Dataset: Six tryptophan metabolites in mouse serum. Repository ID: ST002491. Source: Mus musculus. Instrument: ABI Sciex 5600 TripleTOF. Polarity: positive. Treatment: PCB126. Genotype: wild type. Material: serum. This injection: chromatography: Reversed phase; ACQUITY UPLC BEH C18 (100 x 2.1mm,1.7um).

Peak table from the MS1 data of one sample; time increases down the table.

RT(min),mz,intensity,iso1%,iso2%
16.00,797.044,7.5e3,64,-
16.00,311.164,5.9e3,-,-
16.00,808.539,5.5e3,-,-
16.00,538.353,4.9e3,-,-
16.00,504.308,4.5e3,-,-
16.00,291.649,4.4e3,-,-
16.00,294.189,3.1e3,-,-
16.00,798.559,3.0e3,-,-
16.00,903.623,2.7e3,-,-
16.00,562.331,2.6e3,-,-
16.00,273.675,2.6e3,54,-
16.00,632.952,2.4e3,-,-
16.00,532.311,2.4e3,-,-
16.04,637.308,2.8e3,-,-
16.04,628.296,2.7e3,-,-
16.08,822.556,4.6e3,-,-
16.08,641.937,4.3e3,79,-
16.08,701.344,4.0e3,-,-
16.08,678.432,3.0e3,-,-
16.12,371.266,7.0e3,13,-
16.12,706.587,3.5e3,-,-
16.12,503.503,2.7e3,-,-
16.12,783.521,2.3e3,-,-
16.16,725.560,4.5e4,44,-
16.16,329.270,1.9e4,-,-
16.16,403.286,1.1e4,-,-
16.16,425.268,9.4e3,-,-
16.16,311.259,6.3e3,-,-
16.20,343.789,2.3e4,11,-
16.20,341.355,2.4e3,-,-
16.24,507.274,3.5e3,-,-
16.28,303.233,7.1e4,22,3
16.28,352.293,4.1e3,-,-
16.28,285.222,4.1e3,-,-
16.28,359.153,3.6e3,-,-
16.28,538.390,2.6e3,-,-
16.32,550.389,1.6e5,38,6
16.32,572.371,3.6e4,31,7
16.32,508.342,7.8e3,25,-
16.32,719.573,4.2e3,-,-
16.32,303.657,2.4e3,-,-
16.36,374.305,3.3e3,-,-
16.36,352.323,2.7e3,31,-
16.43,355.286,1.2e4,26,-
16.43,337.276,5.1e3,-,-
16.43,263.238,3.3e3,-,-
16.43,377.268,2.9e3,-,-
16.51,279.233,6.4e4,20,3
16.51,335.153,5.6e3,-,-
16.51,379.286,4.5e3,-,-
16.51,401.268,4.4e3,-,-
16.51,261.222,2.9e3,-,-
16.55,466.331,7.8e3,32,-
16.67,510.394,2.4e4,29,6
16.67,468.347,9.0e3,28,-
16.75,790.564,7.9e3,-,-
16.79,355.286,6.4e4,26,4
16.79,377.268,4.7e4,27,5
16.79,263.238,2.3e4,23,-
16.79,337.275,2.2e4,24,-
16.79,538.389,1.7e4,32,9
16.79,650.441,7.2e3,38,-
16.79,372.313,6.5e3,25,-
16.79,245.227,4.9e3,-,-
16.79,560.372,3.8e3,44,13
16.79,672.424,2.4e3,37,-
16.87,576.406,2.6e3,49,-
16.91,427.284,5.7e3,26,-
16.91,405.302,5.0e3,27,-
16.91,311.296,4.6e3,26,-
16.95,367.191,1.1e4,21,42
16.95,229.217,4.0e3,-,-
16.99,443.337,5.7e3,30,-
16.99,482.408,4.4e3,-,-
17.03,487.361,2.5e3,29,-
17.07,351.291,2.8e3,38,-
17.07,487.364,2.4e3,31,-
17.15,438.382,5.1e3,28,-
17.15,496.342,3.7e3,-,-
17.19,538.390,1.2e5,29,6
17.19,560.372,2.4e4,29,7
17.19,399.311,4.2e3,-,-
17.19,317.249,4.1e3,-,-
17.19,394.355,3.1e3,30,-
17.23,583.389,2.4e3,-,-
17.27,256.265,6.1e3,22,-
17.35,329.249,3.5e5,25,3
17.35,311.238,1.8e4,27,-
17.35,385.169,1.4e4,29,42
17.35,780.557,8.4e3,-,-
17.35,336.328,6.2e3,26,-
17.35,367.196,5.2e3,-,-
17.35,305.248,4.8e3,35,-
17.35,383.169,3.2e3,-,-
17.38,689.563,1.6e4,44,12
17.38,711.545,1.5e4,-,-
17.38,373.213,1.1e4,27,-
17.38,802.540,8.7e3,66,-
17.38,336.279,8.1e3,43,-
17.38,852.554,5.5e3,55,55
17.38,772.554,3.8e3,-,-
17.38,445.369,3.4e3,29,-
17.38,832.576,3.2e3,-,-
17.38,343.265,3.0e3,-,-
17.38,713.549,3.0e3,41,-
17.38,346.275,2.9e3,-,-
17.38,359.316,2.9e3,-,-
17.38,388.167,2.6e3,-,-
17.42,781.562,7.8e3,27,-
17.42,848.566,3.6e3,-,-
17.42,868.538,3.2e3,-,-
17.42,902.544,2.8e3,-,-
17.42,820.557,2.5e3,-,-
17.42,383.368,2.4e3,-,-
17.46,813.552,2.3e3,-,-
17.50,255.233,4.9e4,21,-
17.50,237.222,3.2e4,19,-
17.50,826.540,1.1e4,55,26
17.50,352.180,1.1e4,-,-
17.50,712.548,4.7e3,-,-
17.50,354.175,4.2e3,28,-
17.50,870.552,2.7e3,54,-
17.50,313.149,2.3e3,-,-
17.54,385.348,2.4e3,32,-
17.58,643.288,3.8e3,47,-
17.70,403.284,2.3e3,-,-
17.74,531.276,7.0e3,34,10
17.74,553.259,3.1e3,45,-
17.78,338.343,4.1e4,26,4
17.78,269.227,1.2e4,25,-
17.78,286.230,3.2e3,-,-
17.82,580.436,1.9e4,34,9
17.86,804.558,2.1e4,53,19
17.86,282.280,3.6e3,30,-
17.86,602.417,3.4e3,42,-
17.90,305.249,6.5e4,33,3
17.90,287.237,5.7e3,-,-
17.90,621.306,5.3e3,-,-
17.90,361.168,4.5e3,32,48
17.94,603.295,8.4e3,36,10
18.02,552.405,1.1e4,35,6
18.14,790.563,1.0e4,-,-
18.22,342.782,8.7e3,8,-
18.22,637.309,7.5e3,38,-
18.22,379.245,3.0e3,49,-
18.26,282.252,3.1e4,8,-
18.26,659.290,6.5e3,39,-
18.26,367.338,4.3e3,-,-
18.26,654.335,3.4e3,-,-
18.30,281.249,8.5e4,-,-
18.30,701.563,7.0e4,43,11
18.30,723.545,5.0e4,44,12
18.30,263.238,4.5e4,20,-
18.30,337.169,2.0e4,21,48
18.30,852.557,1.3e4,61,20
18.30,812.546,9.5e3,41,37
18.30,245.227,7.7e3,21,-
18.30,791.565,6.9e3,51,-
18.30,705.593,4.9e3,-,-
18.30,574.387,4.7e3,28,-
18.30,319.195,3.8e3,-,-
18.30,614.403,3.7e3,52,-
18.30,776.527,3.4e3,34,-
18.30,325.213,3.2e3,-,-
18.30,335.168,3.1e3,-,-
18.30,870.550,3.0e3,83,-
18.30,429.375,2.6e3,44,-
18.30,335.221,2.6e3,-,-
18.30,303.221,2.5e3,-,-
18.30,868.540,2.3e3,-,-
18.33,342.280,1.9e4,18,-
18.33,828.549,4.2e3,27,-
18.33,727.577,3.6e3,47,-
18.33,351.285,3.4e3,44,-
18.33,844.541,3.1e3,39,-
18.33,754.542,3.1e3,65,-
18.33,848.568,2.9e3,67,-
18.33,762.512,2.4e3,-,-
18.33,385.347,2.3e3,-,-
18.37,331.265,6.0e4,24,3
18.37,313.275,8.9e3,27,-
18.37,628.435,3.6e3,46,-
18.37,375.227,2.8e3,-,-
18.37,387.186,2.6e3,-,-
18.41,606.452,1.3e4,38,-
18.45,357.302,2.0e4,24,-
18.45,339.291,7.4e3,25,-
18.45,265.254,2.4e3,-,-
18.49,496.423,2.4e3,-,-
18.53,452.397,2.5e3,30,-
18.69,340.359,4.5e3,24,-
18.73,552.405,1.0e5,32,8
18.73,574.387,1.9e4,35,9
18.89,830.573,1.6e4,58,-
18.89,812.545,2.8e3,62,-
19.01,832.579,3.2e3,-,-
19.01,730.541,2.6e3,-,-
19.01,704.581,2.3e3,-,-
19.05,790.563,1.4e4,49,18
19.05,265.254,9.4e3,22,-
19.05,780.557,4.8e3,-,-
19.05,772.553,4.4e3,35,-
19.05,198.127,3.5e3,20,-
19.05,487.299,2.5e3,35,20
19.09,357.301,7.9e4,25,4
19.09,756.558,2.9e4,51,14
19.09,339.291,2.5e4,27,4
19.09,804.558,2.3e4,52,22
19.09,379.284,2.2e4,26,6
19.09,705.558,7.3e3,39,13
19.09,509.281,3.8e3,37,-
19.09,778.541,3.6e3,54,-
19.09,774.566,3.4e3,59,-
19.09,376.275,3.2e3,50,-
19.09,441.254,2.7e3,33,-
19.13,578.421,1.7e4,34,8
19.17,369.353,5.2e4,31,5
19.52,241.885,5.4e3,21,10
19.68,246.863,3.5e3,12,-
19.68,287.890,2.3e3,-,-
